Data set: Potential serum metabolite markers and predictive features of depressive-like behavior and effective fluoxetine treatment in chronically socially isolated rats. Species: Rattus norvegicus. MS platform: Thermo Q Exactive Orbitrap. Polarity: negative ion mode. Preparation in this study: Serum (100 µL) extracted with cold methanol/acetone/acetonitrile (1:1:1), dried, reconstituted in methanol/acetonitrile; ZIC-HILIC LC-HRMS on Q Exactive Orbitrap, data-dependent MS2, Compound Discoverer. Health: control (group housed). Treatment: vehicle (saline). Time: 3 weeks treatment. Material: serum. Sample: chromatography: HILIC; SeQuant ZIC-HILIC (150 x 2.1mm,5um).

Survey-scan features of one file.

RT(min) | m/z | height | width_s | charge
6.05 | 601.2644 | 1.6e4 | 13 | -
6.05 | 532.2111 | 1.6e4 | 13 | -
6.05 | 833.5182 | 1.5e4 | 47 | -
6.05 | 236.0601 | 1.5e4 | 27 | -
6.05 | 294.1555 | 1.5e4 | 17 | -
6.05 | 168.0312 | 1.2e4 | 27 | -
6.05 | 84.9436 | 9.2e3 | 23 | -
6.05 | 189.0887 | 8.6e3 | 17 | -
6.11 | 248.1504 | 3.4e5 | 20 | 1
6.11 | 280.0860 | 1.3e5 | 17 | 1
6.11 | 152.1091 | 1.2e5 | 17 | 1
6.11 | 398.1666 | 1.2e5 | 20 | 1
6.11 | 115.0777 | 1.0e5 | 20 | -
6.11 | 594.2039 | 5.0e4 | 17 | -
6.11 | 140.1093 | 4.9e4 | 17 | -
6.11 | 406.1522 | 3.5e4 | 27 | -
6.11 | 416.1231 | 2.8e4 | 20 | -
6.11 | 393.0365 | 2.5e4 | 16 | -
6.11 | 124.0416 | 2.5e4 | 17 | -
6.11 | 134.0987 | 2.5e4 | 17 | -
6.11 | 194.1191 | 2.4e4 | 17 | -
6.11 | 392.0651 | 2.3e4 | 30 | -
6.11 | 350.1277 | 2.2e4 | 17 | -
6.11 | 230.1400 | 2.0e4 | 24 | -
6.11 | 382.1715 | 1.9e4 | 27 | -
6.11 | 364.0519 | 1.9e4 | 33 | -
6.11 | 170.1196 | 1.8e4 | 13 | -
6.11 | 181.0185 | 1.6e4 | 40 | -
6.11 | 420.1483 | 1.5e4 | 27 | -
6.11 | 484.1664 | 1.3e4 | 17 | -
6.11 | 73.0365 | 1.3e4 | 13 | -
6.11 | 378.1589 | 1.3e4 | 33 | -
6.16 | 112.9870 | 5.1e5 | 33 | -
6.16 | 246.9918 | 4.0e5 | 16 | -
6.16 | 328.1168 | 3.1e5 | 23 | 1
6.16 | 299.1571 | 2.1e5 | 23 | -
6.16 | 375.1118 | 1.1e5 | 13 | -
6.16 | 468.1718 | 1.0e5 | 23 | 1
6.16 | 447.1339 | 8.4e4 | 17 | -
6.16 | 377.1176 | 8.1e4 | 23 | 1
6.16 | 592.3046 | 7.7e4 | 17 | 1
6.16 | 362.1529 | 6.2e4 | 23 | -
6.16 | 390.1576 | 6.1e4 | 20 | -
6.16 | 607.2691 | 5.4e4 | 17 | -
6.16 | 360.1274 | 4.1e4 | 20 | -
6.16 | 179.1158 | 3.7e4 | 17 | -
6.16 | 292.1572 | 3.2e4 | 17 | -
6.16 | 110.0988 | 2.9e4 | 23 | -
6.16 | 412.1821 | 2.3e4 | 20 | -
6.16 | 359.1346 | 2.3e4 | 100 | -
6.16 | 309.0436 | 2.2e4 | 20 | -
6.16 | 350.0987 | 2.2e4 | 20 | -
6.16 | 433.0678 | 2.1e4 | 17 | -
6.16 | 472.2034 | 2.1e4 | 13 | -
6.16 | 254.1643 | 1.8e4 | 20 | -
6.16 | 458.0383 | 1.3e4 | 20 | -
6.16 | 367.0516 | 1.2e4 | 30 | -
6.16 | 382.0362 | 1.2e4 | 17 | -
6.16 | 246.0617 | 1.1e4 | 16 | -
6.16 | 378.0322 | 9.2e3 | 26 | -
6.22 | 286.0025 | 3.1e5 | 13 | -
6.22 | 221.0670 | 1.8e5 | 23 | 1
6.22 | 268.0494 | 8.1e4 | 13 | -
6.22 | 71.0139 | 7.9e4 | 13 | -
6.22 | 288.1089 | 7.7e4 | 16 | -
6.22 | 456.0411 | 4.3e4 | 23 | -
6.22 | 305.0333 | 3.1e4 | 10 | -
6.22 | 379.1609 | 2.6e4 | 16 | -
6.22 | 723.4975 | 1.6e4 | 23 | -
6.27 | 92.0351 | 3.3e5 | 67 | -
6.27 | 250.0640 | 2.6e5 | 16 | 1
6.27 | 153.0204 | 1.2e5 | 13 | -
6.27 | 109.0308 | 1.1e5 | 20 | -
6.27 | 247.0029 | 6.7e4 | 16 | -
6.27 | 173.0827 | 2.1e4 | 20 | -
6.27 | 762.5080 | 1.5e4 | 13 | -
6.27 | 284.0621 | 1.4e4 | 20 | -
6.27 | 175.0620 | 1.1e4 | 43 | -
6.33 | 270.0464 | 2.0e4 | 23 | -
6.33 | 586.2147 | 1.8e4 | 13 | -
6.33 | 162.9791 | 1.5e4 | 39 | -
6.38 | 103.0411 | 3.9e5 | 23 | -
6.38 | 197.8086 | 1.5e5 | 13 | -
6.38 | 187.0427 | 1.5e5 | 70 | 1
6.38 | 346.1077 | 1.2e5 | 13 | -
6.38 | 242.0520 | 9.3e4 | 26 | -
6.38 | 278.0702 | 8.9e4 | 29 | -
6.38 | 218.0674 | 6.0e4 | 29 | -
6.38 | 738.5081 | 4.8e4 | 16 | 1
6.38 | 191.0569 | 4.0e4 | 36 | -
6.38 | 248.9218 | 3.6e4 | 43 | -
6.38 | 348.1121 | 3.0e4 | 20 | -
6.38 | 293.6300 | 2.7e4 | 20 | -
6.38 | 229.0832 | 2.6e4 | 16 | -
6.38 | 168.0160 | 2.4e4 | 86 | -
6.38 | 375.0502 | 2.2e4 | 13 | -
6.38 | 671.4661 | 2.1e4 | 29 | -
6.38 | 160.0261 | 1.4e4 | 16 | -
6.38 | 260.0022 | 1.4e4 | 26 | -
6.38 | 394.1539 | 1.2e4 | 26 | -
6.38 | 174.0028 | 1.2e4 | 20 | -
6.38 | 858.5217 | 1.1e4 | 23 | -
6.43 | 132.8690 | 2.1e5 | 33 | -
6.43 | 395.0805 | 8.1e4 | 13 | -
6.43 | 379.0128 | 7.8e4 | 13 | -
6.43 | 312.0581 | 4.6e4 | 13 | -
6.43 | 108.0229 | 3.6e4 | 13 | -
6.43 | 297.0547 | 3.3e4 | 20 | -
6.43 | 143.8662 | 1.8e4 | 33 | -
6.43 | 257.8193 | 1.5e4 | 13 | -
6.43 | 767.5435 | 1.1e4 | 20 | -
6.43 | 125.8743 | 1.0e4 | 20 | -
6.49 | 313.0929 | 4.9e5 | 13 | -
6.49 | 212.0417 | 3.5e5 | 13 | -
6.49 | 185.0229 | 2.4e5 | 13 | -
6.49 | 363.1119 | 1.2e5 | 13 | -
6.49 | 247.0631 | 9.8e4 | 10 | -
6.49 | 74.0249 | 8.5e4 | 16 | -
6.49 | 243.9680 | 7.0e4 | 86 | -
6.49 | 263.0579 | 5.7e4 | 10 | -
6.49 | 742.5397 | 2.3e4 | 26 | -
6.49 | 173.0464 | 1.9e4 | 113 | -
6.54 | 480.1146 | 4.1e5 | 13 | 1
6.54 | 453.0958 | 2.8e5 | 13 | -
6.54 | 191.0205 | 2.2e5 | 66 | -
6.54 | 66.0097 | 1.3e5 | 49 | -
6.54 | 203.0680 | 1.3e5 | 16 | -
6.54 | 155.8753 | 1.0e5 | 36 | -
6.54 | 266.0669 | 9.4e4 | 10 | -
6.54 | 255.9922 | 9.4e4 | 13 | -
6.54 | 247.0281 | 6.9e4 | 13 | -
6.54 | 117.0319 | 5.2e4 | 13 | -
6.54 | 93.0101 | 5.1e4 | 33 | -
6.54 | 233.0669 | 4.9e4 | 109 | -
6.54 | 485.1067 | 4.8e4 | 13 | -
6.54 | 306.1015 | 4.4e4 | 20 | -
6.54 | 238.9870 | 2.5e4 | 16 | -
6.54 | 121.0056 | 1.8e4 | 149 | -
6.54 | 216.0517 | 1.8e4 | 13 | -
6.54 | 127.0413 | 1.5e4 | 46 | -
6.60 | 433.1139 | 4.5e5 | 13 | 1
6.60 | 512.2685 | 4.4e5 | 13 | 1
6.60 | 147.0310 | 4.4e5 | 73 | -
6.60 | 246.0078 | 4.2e5 | 13 | -
6.60 | 279.6142 | 3.7e5 | 13 | 2
6.60 | 228.0103 | 3.3e5 | 13 | 2
6.60 | 164.0588 | 2.7e5 | 13 | -
6.60 | 126.9372 | 2.6e5 | 33 | -
6.60 | 129.0570 | 2.2e5 | 99 | -
6.60 | 207.0515 | 1.3e5 | 59 | 1
6.60 | 280.6221 | 1.1e5 | 13 | -
6.60 | 345.0395 | 1.1e5 | 10 | -
6.60 | 278.6064 | 1.1e5 | 13 | 2
6.60 | 160.8979 | 1.0e5 | 20 | -
6.60 | 261.0786 | 9.9e4 | 16 | -
6.60 | 173.0575 | 9.8e4 | 16 | -
6.60 | 173.9983 | 9.6e4 | 13 | -
6.60 | 113.0258 | 8.7e4 | 49 | -
6.60 | 337.0388 | 8.7e4 | 13 | -
6.60 | 161.0465 | 8.2e4 | 39 | -
6.60 | 455.0922 | 7.8e4 | 10 | -
6.60 | 157.0156 | 6.9e4 | 26 | -
6.60 | 264.0547 | 6.4e4 | 16 | -
6.60 | 265.1478 | 6.2e4 | 16 | -
6.60 | 214.9743 | 6.0e4 | 13 | -
6.60 | 414.0324 | 5.6e4 | 13 | -
6.60 | 61.9893 | 5.4e4 | 20 | -
6.60 | 326.9625 | 5.4e4 | 13 | -
6.60 | 425.1467 | 5.3e4 | 13 | -
6.60 | 475.0771 | 5.0e4 | 10 | -
6.60 | 174.0416 | 4.9e4 | 16 | -
6.60 | 325.1841 | 4.2e4 | 20 | -
6.60 | 310.0967 | 4.2e4 | 20 | -
6.60 | 277.0388 | 4.0e4 | 10 | -
6.60 | 291.1084 | 3.9e4 | 20 | -
6.60 | 205.0358 | 3.9e4 | 23 | -
6.60 | 283.1033 | 3.8e4 | 26 | -
6.60 | 309.1741 | 3.7e4 | 16 | -
6.60 | 277.0541 | 3.7e4 | 13 | -
6.60 | 117.9300 | 3.2e4 | 29 | -
6.60 | 202.0728 | 3.1e4 | 23 | -
6.60 | 349.0024 | 3.0e4 | 13 | -
6.60 | 380.1750 | 2.7e4 | 16 | -
6.60 | 353.2006 | 2.4e4 | 23 | -
6.60 | 158.0469 | 2.4e4 | 29 | -
6.60 | 217.9768 | 2.3e4 | 20 | -
6.60 | 133.9930 | 2.2e4 | 23 | -
6.60 | 136.9925 | 2.0e4 | 23 | -
6.60 | 321.1188 | 1.5e4 | 29 | -
6.60 | 204.0882 | 1.5e4 | 106 | -
6.60 | 373.0940 | 1.3e4 | 16 | -
6.60 | 229.9375 | 1.3e4 | 20 | -
6.60 | 152.9873 | 1.2e4 | 29 | -
6.65 | 163.0622 | 4.9e5 | 16 | 1
6.65 | 222.0810 | 3.0e5 | 16 | -
6.65 | 269.0877 | 2.7e5 | 16 | 1
6.65 | 215.0334 | 2.3e5 | 20 | 1
6.65 | 116.9299 | 2.3e5 | 23 | -
6.65 | 133.0155 | 2.3e5 | 29 | 1
6.65 | 164.0398 | 2.3e5 | 10 | -
6.65 | 221.9737 | 2.1e5 | 13 | -
6.65 | 118.9054 | 2.1e5 | 149 | -
6.65 | 376.6434 | 1.9e5 | 10 | 2
6.65 | 251.0774 | 1.4e5 | 13 | -
6.65 | 230.9971 | 1.2e5 | 20 | -
6.65 | 263.0228 | 1.0e5 | 10 | -
6.65 | 335.1156 | 9.7e4 | 13 | -
6.65 | 71.0139 | 9.0e4 | 40 | -
6.65 | 162.8950 | 8.1e4 | 23 | -
6.65 | 300.0394 | 6.2e4 | 13 | -
6.65 | 89.0473 | 6.2e4 | 63 | -
6.65 | 157.0264 | 5.7e4 | 16 | -
6.65 | 110.9771 | 5.4e4 | 20 | -
6.65 | 130.0885 | 5.3e4 | 20 | -
6.65 | 63.9925 | 4.6e4 | 23 | -
6.65 | 157.0124 | 4.3e4 | 56 | -
6.65 | 318.0050 | 4.3e4 | 13 | -
6.65 | 170.8342 | 4.3e4 | 20 | -
6.65 | 192.0345 | 4.2e4 | 16 | -
6.65 | 324.9652 | 4.2e4 | 13 | -
6.65 | 102.9579 | 3.8e4 | 16 | -
6.65 | 168.8372 | 3.7e4 | 13 | -
6.65 | 201.0233 | 3.6e4 | 13 | -
6.65 | 135.0311 | 3.0e4 | 103 | -
6.65 | 159.0309 | 3.0e4 | 63 | -
6.65 | 94.9817 | 2.9e4 | 13 | -
6.65 | 173.0075 | 2.7e4 | 20 | -
6.65 | 144.9605 | 2.5e4 | 20 | -
6.65 | 96.9610 | 2.4e4 | 29 | -
6.65 | 62.9853 | 2.3e4 | 43 | -
6.65 | 79.9562 | 2.3e4 | 26 | -
6.65 | 165.9069 | 2.2e4 | 36 | -
6.65 | 260.0823 | 2.2e4 | 13 | -
6.65 | 172.8310 | 2.1e4 | 20 | -
6.65 | 164.8918 | 2.1e4 | 36 | -
6.65 | 137.9877 | 2.0e4 | 13 | -
6.65 | 165.0314 | 1.6e4 | 146 | -
6.65 | 204.9447 | 1.5e4 | 46 | -
6.65 | 139.0161 | 1.5e4 | 59 | -
6.65 | 156.0677 | 1.4e4 | 82 | -
6.65 | 156.0063 | 1.3e4 | 26 | -
6.65 | 191.0109 | 1.1e4 | 33 | -
6.65 | 185.0133 | 1.1e4 | 20 | -
6.65 | 116.0730 | 1.1e4 | 76 | -
6.65 | 158.0105 | 1.0e4 | 23 | -
6.65 | 68.0141 | 1.0e4 | 36 | -
6.71 | 160.8430 | 2.0e5 | 20 | -
6.71 | 162.8401 | 1.9e5 | 16 | -
6.71 | 75.0089 | 1.7e5 | 33 | -
6.71 | 173.0940 | 1.3e5 | 13 | -
6.71 | 168.9821 | 1.1e5 | 23 | -
6.71 | 168.0345 | 1.1e5 | 13 | -
6.71 | 277.0735 | 7.7e4 | 20 | -
6.71 | 790.5402 | 6.9e4 | 13 | 1
6.71 | 164.8370 | 6.0e4 | 13 | -
6.71 | 197.0132 | 5.1e4 | 16 | -
6.71 | 119.9483 | 4.8e4 | 13 | -
6.71 | 163.9093 | 4.0e4 | 26 | -
6.71 | 361.1504 | 3.7e4 | 20 | -
6.71 | 243.0182 | 3.3e4 | 16 | -
6.71 | 754.2938 | 3.3e4 | 13 | -
6.71 | 327.1086 | 3.2e4 | 13 | -
6.71 | 336.1119 | 2.9e4 | 26 | -
6.71 | 140.0114 | 2.7e4 | 20 | -
6.71 | 391.0884 | 2.6e4 | 13 | -
6.71 | 92.9287 | 2.6e4 | 13 | -
6.71 | 129.9769 | 2.2e4 | 26 | -
6.71 | 113.0370 | 2.1e4 | 16 | -
6.71 | 276.0773 | 1.9e4 | 20 | -
6.71 | 229.9525 | 1.6e4 | 26 | -
6.71 | 221.9033 | 1.5e4 | 26 | -
6.71 | 457.0270 | 1.3e4 | 20 | -
6.76 | 103.0412 | 4.0e5 | 13 | -
6.76 | 187.8617 | 1.1e5 | 10 | -
6.76 | 808.5504 | 9.4e4 | 13 | 1
6.76 | 242.0521 | 7.4e4 | 16 | -
6.76 | 189.8588 | 7.0e4 | 10 | -
6.76 | 146.9671 | 6.5e4 | 10 | -
6.76 | 270.0078 | 6.2e4 | 10 | -
6.76 | 792.5548 | 5.6e4 | 16 | -
6.76 | 214.8806 | 4.6e4 | 10 | -
6.76 | 780.5198 | 4.4e4 | 10 | -
6.76 | 141.8691 | 3.8e4 | 13 | -
6.76 | 280.0860 | 3.0e4 | 13 | -
6.76 | 255.8223 | 2.8e4 | 20 | -
6.76 | 259.9628 | 2.8e4 | 89 | -
6.76 | 247.0826 | 2.0e4 | 26 | -
6.76 | 266.5882 | 1.4e4 | 17 | -
6.76 | 98.0257 | 1.3e4 | 119 | -
6.81 | 203.0376 | 1.2e5 | 17 | -
6.81 | 326.0881 | 8.3e4 | 13 | -
6.81 | 162.0418 | 8.2e4 | 10 | -
6.81 | 182.9976 | 7.5e4 | 13 | -
6.81 | 804.5917 | 6.5e4 | 10 | -
6.81 | 219.0322 | 3.3e4 | 13 | -
6.81 | 186.0463 | 2.7e4 | 13 | -
6.81 | 322.0951 | 2.4e4 | 49 | -
6.81 | 136.8928 | 2.0e4 | 13 | -
6.81 | 164.0477 | 1.6e4 | 82 | -
6.81 | 305.0809 | 1.6e4 | 13 | -
6.87 | 750.5447 | 4.9e5 | 13 | 1
6.87 | 748.5294 | 4.5e5 | 13 | 1
6.87 | 181.0375 | 2.0e5 | 10 | -
6.87 | 778.5755 | 2.0e5 | 13 | 1
6.87 | 746.5136 | 1.9e5 | 13 | -
6.87 | 266.0703 | 1.9e5 | 13 | -
6.87 | 341.1200 | 1.9e5 | 13 | -
6.87 | 774.5448 | 1.8e5 | 10 | -
6.87 | 776.5603 | 1.4e5 | 13 | 1
6.87 | 158.0832 | 1.0e5 | 20 | -
6.87 | 238.0758 | 6.1e4 | 13 | -
6.87 | 197.0673 | 5.5e4 | 13 | -
6.87 | 138.0320 | 4.2e4 | 39 | -
6.87 | 314.1011 | 2.6e4 | 13 | -
6.87 | 362.0877 | 2.6e4 | 10 | -
6.87 | 138.0936 | 9.7e3 | 13 | -
6.93 | 278.1243 | 5.6e5 | 20 | 1
6.93 | 722.5135 | 1.7e5 | 13 | 1
6.93 | 445.0777 | 8.2e4 | 13 | -
6.93 | 179.0027 | 5.8e4 | 17 | -
6.93 | 373.0346 | 5.3e4 | 17 | -
6.93 | 234.1349 | 3.1e4 | 13 | -
6.93 | 284.1382 | 1.8e4 | 17 | -
6.98 | 338.0881 | 5.0e5 | 23 | 1
6.98 | 173.9983 | 4.2e5 | 13 | 2
6.98 | 766.5395 | 3.5e5 | 13 | 1
6.98 | 883.5342 | 2.0e5 | 17 | 1
6.98 | 214.9744 | 1.9e5 | 13 | 2
6.98 | 428.9587 | 1.5e5 | 13 | -
6.98 | 268.0375 | 1.3e5 | 13 | -
6.98 | 871.5346 | 1.1e5 | 13 | 1
6.98 | 657.2549 | 1.1e5 | 13 | 2
6.98 | 98.3984 | 8.2e4 | 10 | -
6.98 | 194.9974 | 7.4e4 | 13 | -
6.98 | 296.0997 | 3.9e4 | 13 | -
6.98 | 881.5186 | 3.6e4 | 13 | -
6.98 | 765.5274 | 3.5e4 | 33 | -
6.98 | 98.5100 | 2.8e4 | 13 | -
6.98 | 162.0569 | 2.5e4 | 17 | -
6.98 | 394.1538 | 2.1e4 | 20 | -
6.98 | 159.8878 | 9.5e3 | 13 | -
7.04 | 738.5083 | 1.9e5 | 17 | 1
7.04 | 752.5572 | 6.6e4 | 23 | 1
7.04 | 313.0926 | 4.2e4 | 10 | -
7.04 | 165.0202 | 4.1e4 | 17 | -
7.04 | 185.1190 | 1.4e4 | 30 | -
7.04 | 302.0337 | 1.2e4 | 13 | -
7.09 | 742.5396 | 3.9e5 | 13 | 1
7.09 | 861.5502 | 3.4e5 | 20 | 1
7.09 | 129.0570 | 2.3e5 | 13 | -
7.09 | 268.9970 | 1.3e5 | 13 | -
7.09 | 740.5232 | 9.7e4 | 10 | 1
7.09 | 507.2725 | 7.0e4 | 13 | -
7.09 | 124.0085 | 4.8e4 | 20 | -
7.09 | 509.2884 | 4.5e4 | 13 | -
7.09 | 847.5335 | 3.7e4 | 17 | -
7.09 | 780.5909 | 3.7e4 | 20 | 1
7.09 | 726.5447 | 2.6e4 | 13 | -
7.09 | 459.0927 | 2.4e4 | 13 | -
7.09 | 295.0127 | 1.8e4 | 17 | -
7.09 | 831.5027 | 1.8e4 | 13 | -
7.15 | 263.0229 | 3.9e5 | 13 | -
7.15 | 714.5084 | 3.9e5 | 10 | 1
7.15 | 246.1096 | 1.5e5 | 17 | -
7.15 | 716.5236 | 1.4e5 | 13 | 1
7.15 | 762.5088 | 1.1e5 | 13 | 1
7.15 | 873.5127 | 1.1e5 | 13 | 1
7.15 | 483.2726 | 1.1e5 | 13 | -
7.15 | 807.5033 | 5.9e4 | 13 | -
7.15 | 318.0206 | 5.8e4 | 13 | -
7.15 | 311.0771 | 5.7e4 | 17 | -
7.15 | 276.0545 | 5.0e4 | 17 | -
7.15 | 728.5595 | 4.2e4 | 13 | 1
7.15 | 700.5289 | 3.9e4 | 13 | -
7.15 | 782.5331 | 2.7e4 | 30 | -
7.15 | 756.5924 | 2.6e4 | 20 | -
7.15 | 401.0835 | 2.4e4 | 23 | -
7.15 | 135.0309 | 2.2e4 | 33 | -
7.15 | 143.0724 | 1.4e4 | 36 | -
7.15 | 178.9781 | 1.1e4 | 23 | -
7.15 | 165.0566 | 1.1e4 | 13 | -
7.15 | 188.0461 | 1.1e4 | 23 | -
7.15 | 138.9718 | 9.7e3 | 40 | -
7.15 | 157.0517 | 9.6e3 | 23 | -
7.15 | 221.1551 | 8.8e3 | 23 | -
7.15 | 150.9925 | 8.4e3 | 16 | -
7.20 | 277.1556 | 2.1e5 | 10 | -
7.20 | 294.0652 | 6.8e4 | 13 | -
7.20 | 283.0782 | 3.2e4 | 26 | -
7.20 | 809.5181 | 3.1e4 | 16 | -
7.20 | 549.1608 | 3.0e4 | 17 | -
7.20 | 362.0885 | 2.3e4 | 10 | -
7.20 | 299.0771 | 2.2e4 | 17 | -
7.20 | 754.5044 | 2.2e4 | 13 | -
7.20 | 778.5044 | 2.0e4 | 13 | -
7.20 | 135.0466 | 1.2e4 | 17 | -
7.20 | 193.0360 | 9.3e3 | 40 | -
7.20 | 204.0408 | 8.7e3 | 16 | -
7.26 | 233.0128 | 9.2e4 | 13 | -
7.26 | 169.0185 | 8.0e4 | 13 | -
